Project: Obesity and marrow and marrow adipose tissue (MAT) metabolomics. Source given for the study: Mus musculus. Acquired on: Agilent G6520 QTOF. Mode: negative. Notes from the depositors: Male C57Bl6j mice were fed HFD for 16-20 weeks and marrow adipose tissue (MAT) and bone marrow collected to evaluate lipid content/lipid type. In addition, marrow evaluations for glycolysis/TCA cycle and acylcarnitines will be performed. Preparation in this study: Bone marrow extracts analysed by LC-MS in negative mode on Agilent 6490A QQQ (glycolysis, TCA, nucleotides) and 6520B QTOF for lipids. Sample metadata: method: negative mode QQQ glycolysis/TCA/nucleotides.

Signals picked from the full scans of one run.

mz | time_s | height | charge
249.036 | 10 | 9.8e3 | -
249.032 | 27 | 1.1e4 | -
249.032 | 52 | 1.1e4 | -
249.032 | 66 | 1.2e4 | -
583.267 | 91 | 2.5e3 | -
715.337 | 91 | 2.1e3 | 1
543.232 | 92 | 4.7e3 | -
617.267 | 92 | 3.9e3 | -
657.299 | 92 | 3.1e3 | 1
601.269 | 92 | 2.8e3 | 1
731.338 | 92 | 2.4e3 | 1
675.307 | 92 | 2.3e3 | -
493.233 | 92 | 2.3e3 | 1
691.308 | 92 | 2.2e3 | -
469.195 | 92 | 2.2e3 | -
641.299 | 92 | 2.1e3 | -
557.248 | 93 | 2.5e3 | -
541.246 | 93 | 2.4e3 | -
615.280 | 93 | 2.3e3 | -
599.269 | 93 | 2.2e3 | -
539.240 | 93 | 2.2e3 | -
613.276 | 93 | 2.1e3 | -
339.037 | 97 | 4.3e3 | 1
249.038 | 98 | 1.4e4 | -
388.136 | 98 | 3.9e3 | -
502.257 | 98 | 3.1e3 | -
316.067 | 98 | 2.9e3 | -
288.070 | 98 | 2.8e3 | -
390.132 | 98 | 2.5e3 | -
516.275 | 98 | 2.0e3 | -
325.022 | 99 | 9.4e3 | 1
345.092 | 99 | 7.9e3 | 1
529.288 | 99 | 4.6e3 | -
276.053 | 99 | 2.8e3 | -
317.097 | 99 | 2.7e3 | -
134.867 | 99 | 2.0e3 | -
274.055 | 100 | 7.2e3 | -
331.107 | 100 | 3.1e3 | -
433.296 | 100 | 2.9e3 | -
329.096 | 100 | 2.8e3 | -
663.347 | 100 | 2.4e3 | -
445.228 | 100 | 2.1e3 | -
474.245 | 100 | 2.1e3 | -
309.105 | 100 | 1.9e3 | -
503.275 | 101 | 5.9e3 | 1
488.278 | 101 | 4.3e3 | -
472.248 | 101 | 3.6e3 | -
486.254 | 101 | 3.6e3 | -
517.273 | 101 | 2.9e3 | -
500.254 | 101 | 2.0e3 | -
461.270 | 102 | 6.4e3 | 1
470.256 | 102 | 5.2e3 | -
160.844 | 102 | 3.5e3 | -
162.841 | 104 | 4.3e3 | -
473.251 | 105 | 2.8e3 | -
379.155 | 105 | 2.0e3 | -
767.361 | 106 | 2.1e3 | -
819.384 | 106 | 2.1e3 | -
365.144 | 107 | 2.2e3 | -
613.283 | 109 | 6.8e3 | -
511.234 | 109 | 5.3e3 | -
553.256 | 109 | 4.4e3 | -
457.199 | 109 | 4.1e3 | -
771.378 | 109 | 3.1e3 | 1
479.222 | 109 | 3.0e3 | -
739.359 | 109 | 2.2e3 | -
416.268 | 109 | 2.1e3 | -
487.280 | 110 | 1.1e4 | -
599.279 | 110 | 7.4e3 | 1
659.308 | 110 | 6.4e3 | 1
671.318 | 110 | 5.8e3 | 1
627.292 | 110 | 4.7e3 | 1
433.294 | 110 | 4.5e3 | 1
635.330 | 110 | 4.4e3 | -
625.304 | 110 | 3.8e3 | 1
683.328 | 110 | 3.3e3 | 1
755.375 | 110 | 3.2e3 | 1
775.369 | 110 | 2.9e3 | -
743.359 | 110 | 2.9e3 | -
863.412 | 110 | 2.1e3 | -
799.392 | 110 | 2.0e3 | -
698.351 | 110 | 2.0e3 | -
601.274 | 111 | 9.3e3 | 1
489.274 | 111 | 8.1e3 | 1
439.183 | 111 | 6.7e3 | 1
497.221 | 111 | 6.7e3 | -
673.317 | 111 | 6.5e3 | -
555.253 | 111 | 6.4e3 | -
529.246 | 111 | 6.1e3 | -
641.305 | 111 | 5.9e3 | 1
569.261 | 111 | 5.6e3 | -
715.341 | 111 | 5.4e3 | 1
515.251 | 111 | 5.3e3 | 1
467.213 | 111 | 5.3e3 | -
629.286 | 111 | 5.2e3 | 1
699.342 | 111 | 5.1e3 | 1
453.196 | 111 | 4.9e3 | -
579.294 | 111 | 4.8e3 | 1
611.290 | 111 | 4.6e3 | -
567.273 | 111 | 4.5e3 | 1
661.319 | 111 | 4.4e3 | 1
733.345 | 111 | 4.1e3 | -
663.335 | 111 | 3.9e3 | -
789.375 | 111 | 3.9e3 | 1
703.330 | 111 | 3.7e3 | -
711.356 | 111 | 3.3e3 | 1
803.384 | 111 | 3.1e3 | 1
667.321 | 111 | 3.1e3 | -
681.342 | 111 | 3.0e3 | 1
444.241 | 111 | 2.8e3 | -
558.261 | 111 | 2.8e3 | -
801.386 | 111 | 2.6e3 | 1
759.360 | 111 | 2.6e3 | -
741.359 | 111 | 2.6e3 | -
725.352 | 111 | 2.5e3 | 1
751.364 | 111 | 2.4e3 | -
829.407 | 111 | 2.3e3 | -
582.297 | 111 | 2.0e3 | -
861.414 | 111 | 2.0e3 | -
446.232 | 111 | 2.0e3 | -
827.415 | 111 | 1.9e3 | -
527.240 | 112 | 8.1e3 | -
655.318 | 112 | 6.8e3 | 1
503.251 | 112 | 6.8e3 | -
565.289 | 112 | 6.6e3 | -
583.273 | 112 | 6.3e3 | 1
729.353 | 112 | 5.9e3 | 1
505.263 | 112 | 5.9e3 | -
513.249 | 112 | 5.8e3 | -
639.318 | 112 | 5.5e3 | 1
571.259 | 112 | 5.2e3 | -
417.324 | 112 | 4.9e3 | 1
653.323 | 112 | 4.5e3 | 1
473.239 | 112 | 4.1e3 | -
685.327 | 112 | 4.0e3 | 1
495.224 | 112 | 3.8e3 | -
470.248 | 112 | 3.8e3 | -
647.298 | 112 | 3.7e3 | -
563.282 | 112 | 3.7e3 | -
693.327 | 112 | 3.6e3 | -
745.352 | 112 | 3.6e3 | 1
395.162 | 112 | 3.3e3 | -
709.348 | 112 | 3.3e3 | 1
769.385 | 112 | 3.2e3 | 1
593.282 | 112 | 3.2e3 | -
387.176 | 112 | 3.1e3 | -
385.175 | 112 | 2.8e3 | -
845.410 | 112 | 2.6e3 | 1
616.288 | 112 | 2.5e3 | -
737.373 | 112 | 2.3e3 | -
785.383 | 112 | 2.3e3 | 1
819.391 | 112 | 2.3e3 | 1
777.372 | 112 | 2.3e3 | -
817.393 | 112 | 2.2e3 | -
721.344 | 112 | 2.2e3 | -
393.276 | 112 | 2.1e3 | -
783.383 | 112 | 2.1e3 | -
390.193 | 112 | 2.1e3 | -
809.402 | 112 | 2.0e3 | -
831.403 | 112 | 2.0e3 | -
843.414 | 112 | 2.0e3 | -
793.387 | 112 | 1.9e3 | -
493.237 | 113 | 8.8e3 | 1
59.015 | 113 | 7.5e3 | -
113.062 | 113 | 6.3e3 | -
597.282 | 113 | 6.1e3 | -
491.257 | 113 | 5.0e3 | 1
713.348 | 113 | 4.8e3 | 1
519.242 | 113 | 4.8e3 | -
595.291 | 113 | 4.7e3 | -
403.197 | 113 | 4.1e3 | -
765.354 | 113 | 4.1e3 | 1
805.376 | 113 | 4.1e3 | 1
605.306 | 113 | 4.0e3 | 1
727.358 | 113 | 4.0e3 | 1
637.327 | 113 | 3.9e3 | -
695.346 | 113 | 3.8e3 | 1
419.207 | 113 | 3.5e3 | -
401.197 | 113 | 3.4e3 | -
787.375 | 113 | 3.2e3 | 1
479.228 | 113 | 3.1e3 | -
757.368 | 113 | 2.9e3 | -
325.170 | 113 | 2.9e3 | -
399.189 | 113 | 2.9e3 | -
753.379 | 113 | 2.8e3 | 1
371.075 | 113 | 2.4e3 | -
739.369 | 113 | 2.3e3 | -
723.351 | 113 | 2.3e3 | -
719.349 | 113 | 2.3e3 | -
502.238 | 113 | 2.2e3 | -
118.906 | 113 | 2.0e3 | -
779.369 | 113 | 2.0e3 | -
815.394 | 113 | 2.0e3 | -
351.138 | 113 | 1.9e3 | -
657.305 | 114 | 7.4e3 | 1
581.286 | 114 | 6.5e3 | -
573.252 | 114 | 6.4e3 | -
477.239 | 114 | 5.5e3 | 1
587.272 | 114 | 5.5e3 | 1
453.199 | 114 | 4.9e3 | -
577.270 | 114 | 4.9e3 | 1
697.349 | 114 | 4.7e3 | -
481.218 | 114 | 4.7e3 | 1
451.220 | 114 | 4.5e3 | 1
333.162 | 114 | 4.5e3 | -
717.342 | 114 | 4.5e3 | -
281.251 | 114 | 4.2e3 | -
509.249 | 114 | 4.2e3 | -
547.270 | 114 | 4.0e3 | 1
357.190 | 114 | 3.6e3 | -
421.200 | 114 | 3.5e3 | -
679.349 | 114 | 3.5e3 | -
437.195 | 114 | 3.4e3 | -
551.272 | 114 | 3.4e3 | 1
413.184 | 114 | 3.3e3 | -
787.385 | 114 | 3.3e3 | 1
371.166 | 114 | 3.1e3 | -
609.297 | 114 | 3.1e3 | -
419.213 | 114 | 3.0e3 | -
301.171 | 114 | 2.8e3 | -
256.239 | 114 | 2.7e3 | -
345.158 | 114 | 2.6e3 | -
767.373 | 114 | 2.6e3 | -
125.099 | 114 | 2.4e3 | -
76.972 | 114 | 2.4e3 | -
369.161 | 114 | 2.2e3 | -
546.259 | 114 | 2.0e3 | -
614.287 | 114 | 2.0e3 | -
283.267 | 115 | 3.2e4 | 1
469.202 | 115 | 8.1e3 | -
155.073 | 115 | 6.4e3 | -
445.206 | 115 | 5.1e3 | -
561.263 | 115 | 5.1e3 | 1
549.284 | 115 | 4.5e3 | -
669.322 | 115 | 4.3e3 | -
475.244 | 115 | 4.3e3 | 1
423.186 | 115 | 3.6e3 | -
607.313 | 115 | 3.5e3 | -
535.261 | 115 | 3.4e3 | -
651.311 | 115 | 3.4e3 | -
345.162 | 115 | 3.1e3 | -
211.103 | 115 | 2.7e3 | -
223.031 | 115 | 2.6e3 | -
393.191 | 115 | 2.5e3 | -
271.123 | 115 | 2.4e3 | -
269.142 | 115 | 2.2e3 | -
195.105 | 115 | 2.1e3 | -
275.152 | 115 | 2.0e3 | -
129.058 | 115 | 2.0e3 | -
620.285 | 115 | 1.9e3 | -
447.227 | 116 | 8.5e3 | 1
373.187 | 116 | 6.2e3 | -
525.245 | 116 | 5.8e3 | 1
521.258 | 116 | 5.8e3 | 1
429.196 | 116 | 4.9e3 | -
531.259 | 116 | 4.0e3 | 1
405.192 | 116 | 3.7e3 | -
591.278 | 116 | 3.4e3 | -
185.085 | 116 | 3.3e3 | -
387.181 | 116 | 3.2e3 | -
225.116 | 116 | 3.1e3 | -
359.186 | 116 | 2.9e3 | -
139.078 | 116 | 2.8e3 | -
355.168 | 116 | 2.7e3 | -
315.156 | 116 | 2.6e3 | -
243.128 | 116 | 2.1e3 | -
153.093 | 116 | 2.0e3 | -
108.998 | 117 | 1.9e4 | 1
389.187 | 117 | 9.8e3 | -
501.224 | 117 | 8.9e3 | -
123.014 | 117 | 5.8e3 | -
391.197 | 117 | 4.7e3 | -
375.189 | 117 | 4.1e3 | -
507.260 | 117 | 4.1e3 | 1
649.303 | 117 | 3.9e3 | -
547.277 | 117 | 3.7e3 | 1
417.220 | 117 | 3.6e3 | -
635.318 | 117 | 3.6e3 | 1
317.165 | 117 | 3.6e3 | -
241.113 | 117 | 3.5e3 | -
329.161 | 117 | 3.3e3 | -
347.175 | 117 | 3.0e3 | -
169.089 | 117 | 2.6e3 | -
325.164 | 117 | 2.6e3 | -
331.165 | 117 | 2.5e3 | -
297.053 | 117 | 2.4e3 | -
255.125 | 117 | 2.2e3 | -
259.150 | 117 | 2.1e3 | -
576.266 | 117 | 2.1e3 | -
111.046 | 117 | 2.1e3 | -
151.078 | 117 | 1.9e3 | -
463.225 | 118 | 7.2e3 | 1
431.222 | 118 | 5.7e3 | -
537.258 | 118 | 5.0e3 | -
409.178 | 118 | 4.2e3 | -
435.224 | 118 | 3.6e3 | -
375.185 | 118 | 3.6e3 | -
283.152 | 118 | 2.2e3 | -
379.166 | 118 | 2.2e3 | -
199.100 | 118 | 2.2e3 | -
137.062 | 118 | 2.0e3 | -
57.036 | 118 | 1.9e3 | -
195.813 | 121 | 5.1e3 | -
262.074 | 121 | 2.3e3 | -
197.810 | 122 | 6.6e3 | -
409.176 | 122 | 4.1e3 | -
199.807 | 122 | 3.4e3 | -
437.188 | 122 | 2.6e3 | 1
499.210 | 123 | 1.4e4 | 1
617.273 | 123 | 1.4e4 | 1
543.238 | 123 | 1.4e4 | 1
483.210 | 123 | 1.0e4 | -
427.178 | 123 | 9.8e3 | 1
425.170 | 123 | 8.8e3 | 1
541.248 | 123 | 8.6e3 | 1
545.244 | 123 | 8.4e3 | 1
675.313 | 123 | 7.4e3 | 1
471.210 | 123 | 6.6e3 | -
455.187 | 123 | 5.8e3 | -
411.176 | 123 | 4.9e3 | 1
330.923 | 123 | 4.3e3 | -
717.335 | 123 | 3.6e3 | -
365.143 | 123 | 3.4e3 | -
210.935 | 123 | 3.3e3 | -
523.250 | 123 | 3.1e3 | -
579.279 | 123 | 3.0e3 | -
761.358 | 123 | 2.8e3 | -
484.222 | 123 | 2.8e3 | -
807.375 | 123 | 2.5e3 | -
637.308 | 123 | 2.3e3 | -
735.343 | 123 | 2.2e3 | -
681.324 | 123 | 2.1e3 | -
556.253 | 123 | 2.0e3 | -
92.930 | 123 | 1.9e3 | -
557.247 | 124 | 1.1e4 | 1
485.216 | 124 | 1.1e4 | -
691.310 | 124 | 1.0e4 | 1
687.317 | 124 | 4.8e3 | 1
473.207 | 124 | 4.6e3 | -
470.250 | 124 | 4.3e3 | -
423.181 | 124 | 3.8e3 | -
397.162 | 124 | 3.6e3 | -
472.241 | 124 | 3.1e3 | -
632.287 | 124 | 2.9e3 | -
268.804 | 124 | 2.3e3 | -
339.132 | 124 | 2.2e3 | -
665.304 | 124 | 2.2e3 | -
501.215 | 125 | 1.7e4 | 1
615.282 | 125 | 8.2e3 | -
261.061 | 125 | 7.5e3 | 1
571.255 | 125 | 5.3e3 | 1
407.195 | 125 | 4.8e3 | -
355.150 | 125 | 4.1e3 | -
677.321 | 125 | 3.5e3 | -
486.229 | 125 | 3.1e3 | -
351.136 | 125 | 2.4e3 | -
690.324 | 125 | 2.4e3 | -
297.113 | 125 | 2.0e3 | -
507.240 | 125 | 1.9e3 | -
443.181 | 126 | 1.1e4 | -
345.104 | 126 | 4.0e3 | -
463.199 | 126 | 3.5e3 | -
317.106 | 126 | 2.6e3 | -
433.189 | 126 | 2.2e3 | -
341.129 | 126 | 2.2e3 | -
358.159 | 126 | 2.1e3 | -
498.230 | 126 | 2.0e3 | -
487.217 | 127 | 8.5e3 | -
429.187 | 127 | 8.5e3 | -
371.152 | 127 | 8.3e3 | -
441.181 | 127 | 7.7e3 | 1
415.177 | 127 | 3.9e3 | -
489.220 | 127 | 3.8e3 | -
521.243 | 127 | 3.8e3 | 1
372.146 | 127 | 3.4e3 | -
274.056 | 127 | 2.9e3 | -
283.099 | 127 | 2.1e3 | -
503.219 | 128 | 1.0e4 | -
369.148 | 128 | 4.8e3 | 1
455.190 | 128 | 4.1e3 | -
357.149 | 128 | 2.9e3 | -
325.027 | 128 | 1.9e3 | -
247.044 | 129 | 3.1e4 | 1
313.113 | 129 | 5.8e3 | -
431.187 | 129 | 5.0e3 | -
373.152 | 129 | 4.1e3 | -
331.111 | 129 | 3.9e3 | -
367.144 | 129 | 3.5e3 | -
135.896 | 129 | 2.9e3 | -
353.142 | 129 | 2.7e3 | -
417.172 | 129 | 2.5e3 | -
309.114 | 129 | 2.0e3 | -
134.896 | 130 | 2.2e4 | -
547.250 | 130 | 4.2e3 | -
388.144 | 130 | 4.0e3 | -
263.058 | 130 | 2.8e3 | -
560.259 | 131 | 3.4e3 | -
160.913 | 131 | 2.8e3 | -
650.290 | 131 | 2.6e3 | -
444.187 | 131 | 2.6e3 | -
